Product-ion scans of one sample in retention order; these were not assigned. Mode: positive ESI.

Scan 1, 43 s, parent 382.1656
[184.0269,1.00]
[202.0388,0.96]
[220.0488,0.33]
[156.0319,0.10]
[283.0927,0.10]
[301.1061,0.05]
[138.0226,0.04]
[174.0459,0.04]
[140.0684,0.04]
[84.9604,0.04]
[204.0397,0.03]
[206.0327,0.03]
[166.0606,0.03]
[185.0316,0.02]
[110.0711,0.02]
[195.1102,0.02]
[255.1040,0.02]
[323.1306,0.02]
[290.1545,0.02]
[320.1604,0.02]
[203.0471,0.02]
[198.0949,0.02]

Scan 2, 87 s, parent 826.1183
[622.0297,1.00]
[188.0706,0.43]
[205.0975,0.20]
[623.0311,0.10]
[189.0726,0.04]
[159.0893,0.03]
[146.0586,0.02]
[249.0581,0.02]
[475.9933,0.02]
[540.0101,0.02]
[624.0316,0.02]
[206.1029,0.01]
[144.0806,0.01]

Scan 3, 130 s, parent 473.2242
[223.0711,1.00]
[195.0767,0.61]
[224.0741,0.17]
[116.0698,0.17]
[294.1415,0.09]
[196.0791,0.06]
[322.1412,0.06]
[70.0646,0.05]
[166.0509,0.03]
[129.1017,0.02]
[213.0885,0.02]
[232.1439,0.02]
[133.0773,0.02]

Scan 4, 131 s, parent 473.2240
[223.0707,1.00]
[195.0756,0.62]
[116.0699,0.16]
[224.0737,0.15]
[294.1436,0.12]
[322.1396,0.10]
[196.0786,0.07]
[213.0882,0.06]
[122.0577,0.04]
[241.0813,0.03]
[323.1435,0.03]
[133.0762,0.03]
[166.0487,0.02]
[70.0644,0.02]
[232.1399,0.02]
[225.0772,0.02]
[260.1398,0.02]
[200.1443,0.02]
[295.1427,0.02]
[312.1513,0.01]

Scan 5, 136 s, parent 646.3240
[358.1719,1.00]
[445.2043,0.28]
[261.1211,0.27]
[644.0070,0.26]
[212.1046,0.25]
[359.1747,0.24]
[341.1446,0.18]
[201.1238,0.14]
[173.1326,0.11]
[446.2052,0.11]
[244.0927,0.09]
[147.0776,0.08]
[340.1633,0.07]
[288.1554,0.07]
[342.1480,0.07]
[627.3196,0.06]
[428.1901,0.06]
[70.0623,0.05]
[185.0926,0.05]
[213.1058,0.05]
[299.1352,0.05]
[262.1217,0.05]
[229.1291,0.05]
[646.3334,0.05]
[281.1241,0.05]
[227.0672,0.05]
[157.0949,0.04]
[270.1420,0.04]
[481.2451,0.04]
[400.1787,0.04]
[427.1901,0.04]
[287.1360,0.04]

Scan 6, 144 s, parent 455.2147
[223.0704,1.00]
[195.0759,0.59]
[224.0683,0.10]
[149.0726,0.08]
[322.1442,0.08]
[167.0804,0.08]
[294.1426,0.08]
[129.1032,0.06]
[102.0518,0.06]
[128.0687,0.06]
[116.0699,0.06]
[143.0842,0.06]
[196.0819,0.06]
[132.0638,0.06]
[232.1433,0.05]
[161.0728,0.05]
[373.1732,0.05]

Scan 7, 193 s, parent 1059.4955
[1059.4965,1.00]
[458.1902,0.47]
[984.4691,0.45]
[557.2588,0.36]
[871.3747,0.35]
[800.3440,0.24]
[872.3801,0.21]
[344.1472,0.18]
[428.2125,0.15]
[985.4617,0.15]
[186.1245,0.14]
[503.2453,0.13]
[315.1325,0.12]
[329.1452,0.11]
[602.3156,0.11]
[873.3849,0.11]
[214.1199,0.11]
[539.2465,0.10]
[415.1918,0.10]
[671.3010,0.10]
[529.2584,0.09]
[854.3538,0.08]
[966.4633,0.08]
[986.4676,0.07]
[558.2583,0.07]
[801.3425,0.07]
[525.2325,0.07]
[430.1920,0.06]
[967.4343,0.06]
[802.3567,0.06]
[783.3162,0.06]
[658.2770,0.06]
[298.1389,0.06]
[772.3553,0.06]
[245.0784,0.05]
[855.3626,0.05]

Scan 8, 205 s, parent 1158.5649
[1158.5599,1.00]
[970.4513,0.32]
[656.3242,0.31]
[1083.5297,0.28]
[557.2540,0.28]
[899.4169,0.23]
[900.4147,0.19]
[428.2144,0.18]
[1084.5281,0.15]
[458.1889,0.13]
[657.3336,0.13]
[971.4491,0.13]
[602.3094,0.12]
[558.2619,0.12]
[214.1148,0.11]
[344.1510,0.10]
[639.3043,0.10]
[315.1260,0.08]
[1066.5072,0.07]
[443.2104,0.07]
[503.2470,0.07]
[343.1628,0.06]
[1085.5342,0.06]
[529.2600,0.06]
[713.3464,0.06]
[414.1959,0.06]
[189.0891,0.06]
[313.1865,0.06]
[952.4258,0.06]
[628.3282,0.05]
[871.3953,0.05]
[539.2416,0.05]
[569.2261,0.05]
[757.3267,0.05]
[527.2833,0.05]
[753.3375,0.04]

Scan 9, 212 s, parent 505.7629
[255.0652,1.00]
[256.0691,0.21]
[120.0802,0.12]
[343.2356,0.05]
[185.1652,0.04]
[70.0654,0.04]
[267.1504,0.04]
[129.1007,0.04]
[86.0964,0.04]
[257.0664,0.02]
[110.0702,0.02]
[215.1384,0.02]
[373.2036,0.02]
[343.1641,0.02]
[197.1254,0.02]
[169.1331,0.02]
[147.1124,0.02]
[277.1151,0.02]
[227.1015,0.02]
[183.1083,0.02]
[279.1342,0.02]
[171.1127,0.02]
[156.0783,0.02]
[200.1409,0.02]
[72.0819,0.02]
[503.2354,0.01]
[157.1367,0.01]
[116.0698,0.01]
[187.1426,0.01]
[205.0898,0.01]
[102.0538,0.01]
[411.1753,0.01]
[202.1203,0.01]
[115.0899,0.01]
[258.1502,0.01]
[103.0537,0.01]

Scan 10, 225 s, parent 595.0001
[181.0500,1.00]
[167.0695,0.21]
[136.0739,0.15]
[430.3056,0.12]
[201.1232,0.11]
[251.1478,0.11]
[171.1500,0.11]
[155.0829,0.10]
[229.1536,0.10]
[209.0849,0.09]
[185.0936,0.09]
[387.1875,0.09]
[110.0665,0.08]
[166.0614,0.08]
[187.1081,0.07]
[228.1356,0.06]
[230.1124,0.06]
[286.1503,0.06]
[86.0970,0.06]
[229.1215,0.06]
[217.1165,0.06]
[185.1306,0.06]
[299.1675,0.06]
[70.0658,0.05]
[399.2194,0.05]
[215.1319,0.05]
[116.0715,0.05]
[223.1535,0.05]
[343.1671,0.05]
[120.0800,0.05]
[450.3012,0.05]
[162.1009,0.04]
[256.1307,0.04]
[152.0741,0.04]
[213.0879,0.04]
[211.1496,0.04]

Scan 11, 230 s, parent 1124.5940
[700.3279,1.00]
[1124.5940,0.88]
[215.1393,0.66]
[683.3000,0.66]
[425.2743,0.51]
[910.4662,0.43]
[701.3330,0.37]
[684.3074,0.18]
[911.4652,0.16]
[666.2751,0.14]
[584.2265,0.13]
[682.3175,0.12]
[601.2575,0.12]
[426.2789,0.11]
[672.3329,0.10]
[524.3480,0.10]
[487.2181,0.10]
[702.3314,0.08]
[665.2877,0.08]
[912.4703,0.07]
[216.1412,0.07]
[655.2975,0.06]
[567.2061,0.06]
[469.2023,0.06]
[388.1454,0.05]
[685.3031,0.05]
[638.3853,0.05]
[211.1435,0.05]
[173.0956,0.05]
[424.2548,0.05]
[797.3865,0.04]
[566.2178,0.04]
[183.1480,0.04]
[442.1933,0.04]
[673.3335,0.04]
[189.0876,0.04]

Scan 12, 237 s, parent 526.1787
[503.1629,1.00]
[485.1529,0.64]
[504.1660,0.31]
[387.1845,0.16]
[486.1542,0.15]
[405.1976,0.12]
[120.0807,0.10]
[505.1599,0.09]
[487.1545,0.07]
[369.1765,0.07]
[86.0971,0.06]
[423.2053,0.06]
[521.1679,0.05]
[467.1448,0.05]
[351.1611,0.04]
[424.2100,0.04]
[214.9531,0.04]
[375.1867,0.03]
[388.1882,0.03]
[267.1459,0.03]
[370.1717,0.03]
[101.0724,0.03]
[295.1487,0.03]
[318.1389,0.02]
[406.2018,0.02]
[506.1659,0.02]
[389.1689,0.02]
[443.1425,0.02]
[240.1291,0.02]
[486.1098,0.02]
[232.9626,0.02]
[292.1318,0.02]
[204.1018,0.02]
[197.1295,0.02]
[264.0704,0.02]
[373.1680,0.02]

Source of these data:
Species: Acinonyx jubatus
Mass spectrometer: maXis
Treatment: beef-only diet
Material: feces
Method: C18 UHPLC, maXis Q-TOF, positive mode
Extract: 50% methanol
Data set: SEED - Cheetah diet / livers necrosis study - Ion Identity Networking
